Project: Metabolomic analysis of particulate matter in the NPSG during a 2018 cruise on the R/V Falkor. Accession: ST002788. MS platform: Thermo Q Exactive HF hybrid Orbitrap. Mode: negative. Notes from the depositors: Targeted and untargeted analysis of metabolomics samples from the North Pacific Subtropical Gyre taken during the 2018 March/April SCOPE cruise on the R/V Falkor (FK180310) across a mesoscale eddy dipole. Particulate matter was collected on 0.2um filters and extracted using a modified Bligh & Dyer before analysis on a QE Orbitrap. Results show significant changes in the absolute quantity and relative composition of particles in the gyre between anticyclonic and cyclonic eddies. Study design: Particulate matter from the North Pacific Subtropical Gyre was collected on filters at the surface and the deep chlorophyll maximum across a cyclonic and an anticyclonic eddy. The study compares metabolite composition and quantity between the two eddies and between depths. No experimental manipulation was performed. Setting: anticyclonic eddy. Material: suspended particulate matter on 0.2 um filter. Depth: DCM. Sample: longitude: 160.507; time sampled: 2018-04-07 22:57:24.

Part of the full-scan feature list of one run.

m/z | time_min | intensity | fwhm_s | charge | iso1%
65.997 | 15.50 | 4.3e5 | 4 | - | -
157.051 | 15.50 | 4.1e5 | 6 | - | -
110.035 | 15.50 | 4.0e5 | 4 | - | -
66.009 | 15.50 | 3.9e5 | 9 | - | -
95.024 | 15.50 | 3.9e5 | 8 | - | -
108.019 | 15.50 | 3.7e5 | 4 | - | -
107.024 | 15.50 | 3.7e5 | 4 | - | -
124.051 | 15.50 | 3.3e5 | 9 | - | -
189.077 | 15.50 | 3.2e5 | 9 | - | -
138.066 | 15.50 | 3.1e5 | 10 | - | -
149.046 | 15.50 | 2.6e5 | 4 | - | -
198.078 | 15.50 | 2.5e5 | 15 | - | -
99.019 | 15.50 | 2.2e5 | 14 | - | -
137.035 | 15.50 | 2.1e5 | 23 | - | -
97.040 | 15.50 | 2.1e5 | 6 | - | -
74.024 | 15.50 | 1.9e5 | 63 | - | -
60.974 | 15.50 | 1.8e5 | 17 | - | -
161.045 | 15.50 | 1.7e5 | 21 | - | -
150.030 | 15.50 | 1.6e5 | 8 | - | -
96.008 | 15.50 | 1.6e5 | 10 | - | -
164.046 | 15.50 | 1.6e5 | 7 | - | -
152.046 | 15.50 | 1.5e5 | 7 | - | -
134.071 | 15.50 | 1.5e5 | 8 | - | -
123.019 | 15.50 | 1.5e5 | 21 | - | -
100.039 | 15.50 | 1.3e5 | 6 | - | -
201.077 | 15.50 | 1.3e5 | 18 | - | -
94.913 | 15.50 | 1.2e5 | 10 | - | -
102.988 | 15.50 | 1.2e5 | 7 | - | -
191.056 | 15.50 | 1.1e5 | 10 | - | -
243.124 | 15.50 | 1.0e5 | 21 | - | -
94.029 | 15.50 | 1.0e5 | 10 | - | -
61.017 | 15.52 | 5.5e5 | 9 | - | -
171.067 | 15.54 | 3.9e5 | 10 | - | -
216.089 | 15.54 | 1.5e5 | 17 | - | -
129.018 | 15.54 | 1.3e5 | 11 | - | -
172.062 | 15.55 | 1.2e5 | 15 | - | -
97.958 | 15.57 | 9.3e4 | 14 | - | -
203.092 | 15.58 | 1.4e5 | 22 | - | -
64.000 | 15.58 | 1.2e5 | 8 | - | -
146.072 | 15.60 | 1.6e5 | 8 | - | -
219.088 | 15.60 | 1.2e5 | 22 | - | -
164.082 | 15.60 | 1.1e5 | 11 | - | -
234.923 | 15.62 | 9.7e4 | 14 | - | -
103.002 | 15.62 | 7.8e4 | 7 | - | -
60.982 | 15.63 | 5.3e5 | 4 | - | -
60.974 | 15.63 | 1.6e5 | 21 | - | -
61.027 | 15.65 | 2.4e5 | 20 | - | -
98.966 | 15.68 | 2.9e5 | 6 | - | -
99.925 | 15.69 | 3.0e5 | 12 | - | -
60.967 | 15.71 | 6.1e5 | 13 | - | -
118.040 | 15.71 | 6.0e5 | 4 | - | -
148.051 | 15.71 | 5.8e5 | 4 | - | -
122.035 | 15.71 | 5.6e5 | 4 | - | -
134.035 | 15.71 | 5.4e5 | 4 | - | -
130.040 | 15.71 | 3.7e5 | 4 | - | -
124.051 | 15.71 | 3.2e5 | 6 | - | -
90.009 | 15.71 | 3.0e5 | 4 | - | -
147.067 | 15.71 | 3.0e5 | 4 | - | -
80.916 | 15.71 | 2.8e5 | 102 | - | -
134.894 | 15.71 | 2.7e5 | 32 | - | -
146.035 | 15.71 | 2.6e5 | 9 | - | -
133.040 | 15.71 | 2.0e5 | 20 | - | -
96.911 | 15.71 | 1.5e5 | 27 | - | -
94.913 | 15.71 | 1.5e5 | 5 | - | -
60.870 | 15.72 | 5.3e5 | 5 | - | -
114.935 | 15.72 | 2.8e5 | 19 | - | -
118.926 | 15.72 | 1.4e5 | 11 | - | -
63.999 | 15.72 | 1.2e5 | 8 | - | -
103.039 | 15.72 | 6.6e4 | 8 | - | -
60.974 | 15.74 | 1.9e5 | 24 | - | -
61.004 | 15.74 | 1.5e5 | 9 | - | -
231.088 | 15.74 | 6.9e4 | 9 | - | -
117.928 | 15.75 | 4.4e5 | 23 | - | -
195.905 | 15.75 | 1.3e5 | 15 | - | -
203.093 | 15.75 | 1.1e5 | 14 | - | -
98.965 | 15.77 | 2.7e5 | 4 | - | -
60.957 | 15.79 | 2.5e5 | 44 | - | -
171.138 | 15.79 | 8.3e4 | 6 | - | -
136.891 | 15.80 | 1.2e5 | 16 | - | -
110.043 | 15.82 | 1.1e5 | 6 | - | -
61.008 | 15.83 | 1.6e5 | 31 | - | -
95.979 | 15.83 | 1.4e5 | 86 | - | -
98.966 | 15.85 | 3.0e5 | 17 | - | -
209.009 | 15.85 | 1.2e5 | 23 | - | -
198.078 | 15.87 | 1.3e5 | 10 | - | -
190.073 | 15.87 | 1.2e5 | 14 | - | -
111.019 | 15.87 | 1.1e5 | 9 | - | -
152.046 | 15.87 | 1.1e5 | 9 | - | -
135.055 | 15.87 | 1.0e5 | 10 | - | -
89.023 | 15.87 | 9.4e4 | 7 | - | -
98.035 | 15.88 | 9.7e4 | 7 | - | -
94.004 | 15.88 | 8.2e4 | 5 | - | -
206.952 | 15.90 | 1.2e5 | 13 | - | -
129.091 | 15.91 | 1.0e5 | 19 | - | -
96.008 | 15.93 | 1.0e5 | 7 | - | -
202.073 | 15.94 | 1.6e5 | 17 | - | -
172.062 | 15.94 | 1.4e5 | 14 | - | -
194.930 | 15.94 | 1.3e5 | 40 | - | -
108.056 | 15.94 | 8.1e4 | 8 | - | -
60.870 | 15.96 | 5.5e5 | 13 | - | -
60.957 | 15.96 | 1.9e5 | 10 | - | -
143.070 | 15.96 | 1.4e5 | 37 | - | -
118.926 | 15.96 | 9.7e4 | 11 | - | -
165.019 | 15.98 | 1.2e5 | 33 | - | -
125.899 | 15.98 | 8.2e4 | 14 | - | -
199.170 | 15.99 | 2.3e5 | 25 | - | -
61.004 | 15.99 | 1.7e5 | 7 | - | -
85.028 | 15.99 | 1.5e5 | 190 | - | -
123.019 | 15.99 | 1.1e5 | 14 | - | -
155.070 | 15.99 | 8.9e4 | 16 | - | -
158.007 | 15.99 | 7.6e4 | 8 | - | -
249.970 | 16.01 | 1.4e5 | 51 | - | -
152.917 | 16.01 | 7.7e4 | 11 | - | -
61.027 | 16.02 | 2.7e5 | 33 | - | -
99.044 | 16.02 | 1.8e5 | 14 | - | -
195.905 | 16.02 | 8.6e4 | 14 | - | -
60.967 | 16.04 | 2.5e5 | 8 | - | -
60.974 | 16.05 | 1.3e5 | 6 | - | -
89.023 | 16.05 | 1.2e5 | 4 | - | -
213.073 | 16.05 | 1.2e5 | 4 | - | -
87.019 | 16.05 | 8.3e4 | 16 | - | -
110.043 | 16.10 | 1.0e5 | 13 | - | -
227.329 | 16.12 | 1.8e5 | 19 | - | -
174.067 | 16.12 | 1.0e5 | 6 | - | -
182.964 | 16.12 | 9.8e4 | 7 | - | -
96.976 | 16.12 | 9.5e4 | 8 | - | -
105.045 | 16.13 | 5.6e5 | 15 | - | -
66.009 | 16.13 | 4.0e5 | 9 | - | -
111.019 | 16.13 | 1.9e5 | 9 | - | -
108.056 | 16.13 | 1.5e5 | 12 | - | -
183.067 | 16.13 | 1.2e5 | 15 | - | -
107.043 | 16.15 | 3.7e5 | 30 | - | -
171.067 | 16.16 | 6.2e5 | 7 | - | -
159.067 | 16.16 | 5.0e5 | 7 | - | -
133.051 | 16.16 | 4.4e5 | 14 | - | -
173.045 | 16.16 | 3.5e5 | 18 | - | -
162.066 | 16.16 | 3.4e5 | 13 | - | -
121.040 | 16.16 | 3.2e5 | 20 | - | -
93.008 | 16.16 | 3.1e5 | 7 | - | -
146.071 | 16.16 | 3.0e5 | 9 | - | -
133.040 | 16.16 | 2.9e5 | 9 | - | -
137.035 | 16.16 | 2.6e5 | 13 | - | -
144.056 | 16.16 | 2.6e5 | 17 | - | -
119.024 | 16.16 | 2.4e5 | 6 | - | -
161.046 | 16.16 | 2.3e5 | 10 | - | -
202.073 | 16.16 | 2.1e5 | 9 | - | -
173.082 | 16.16 | 2.1e5 | 6 | - | -
160.051 | 16.16 | 2.0e5 | 15 | - | -
146.035 | 16.16 | 2.0e5 | 35 | - | -
164.046 | 16.16 | 1.9e5 | 49 | - | -
116.024 | 16.16 | 1.9e5 | 8 | - | -
198.078 | 16.16 | 1.8e5 | 14 | - | -
216.089 | 16.16 | 1.7e5 | 19 | - | -
134.071 | 16.16 | 1.6e5 | 17 | - | -
210.078 | 16.16 | 1.6e5 | 16 | - | -
89.013 | 16.16 | 1.6e5 | 9 | - | -
150.030 | 16.16 | 1.6e5 | 12 | - | -
190.073 | 16.16 | 1.5e5 | 12 | - | -
120.019 | 16.16 | 1.5e5 | 20 | - | -
69.008 | 16.16 | 1.4e5 | 6 | - | -
188.057 | 16.16 | 1.3e5 | 11 | - | -
213.089 | 16.16 | 1.2e5 | 12 | - | -
94.029 | 16.16 | 1.2e5 | 7 | - | -
102.988 | 16.16 | 1.2e5 | 18 | - | -
178.062 | 16.16 | 1.2e5 | 13 | - | -
128.034 | 16.16 | 1.1e5 | 15 | - | -
146.054 | 16.16 | 8.0e4 | 16 | - | -
98.966 | 16.18 | 2.8e5 | 8 | - | -
227.326 | 16.18 | 1.7e5 | 4 | - | -
289.130 | 16.18 | 1.2e5 | 22 | - | -
97.065 | 16.18 | 1.1e5 | 30 | - | -
118.040 | 16.19 | 5.8e5 | 8 | - | -
76.969 | 16.19 | 2.7e5 | 10 | - | -
96.056 | 16.19 | 1.7e5 | 13 | - | -
123.019 | 16.19 | 1.3e5 | 9 | - | -
134.035 | 16.21 | 5.2e5 | 14 | - | -
60.978 | 16.21 | 2.0e5 | 51 | - | -
98.035 | 16.21 | 1.1e5 | 6 | - | -
129.018 | 16.21 | 9.6e4 | 7 | - | -
134.960 | 16.22 | 6.9e4 | 8 | - | -
166.054 | 16.24 | 1.6e5 | 62 | - | -
139.050 | 16.24 | 1.2e5 | 15 | - | -
239.105 | 16.24 | 7.4e4 | 12 | - | -
227.329 | 16.25 | 1.8e5 | 16 | - | -
256.947 | 16.25 | 8.3e4 | 16 | - | -
201.077 | 16.27 | 1.8e5 | 19 | - | -
191.057 | 16.27 | 1.5e5 | 19 | - | -
68.013 | 16.29 | 6.2e5 | 21 | - | -
61.009 | 16.29 | 1.5e5 | 38 | - | -
113.035 | 16.29 | 1.5e5 | 21 | - | -
60.973 | 16.29 | 1.3e5 | 11 | - | -
135.055 | 16.30 | 1.9e5 | 17 | - | -
94.913 | 16.32 | 1.9e5 | 16 | - | -
100.039 | 16.33 | 1.0e5 | 35 | - | -
61.002 | 16.35 | 5.3e5 | 7 | - | -
61.009 | 16.36 | 1.9e5 | 66 | - | -
137.940 | 16.36 | 1.1e5 | 16 | - | -
348.870 | 16.38 | 1.1e5 | 8 | - | -
98.966 | 16.39 | 2.6e5 | 14 | - | -
91.021 | 16.39 | 1.8e5 | 33 | - | -
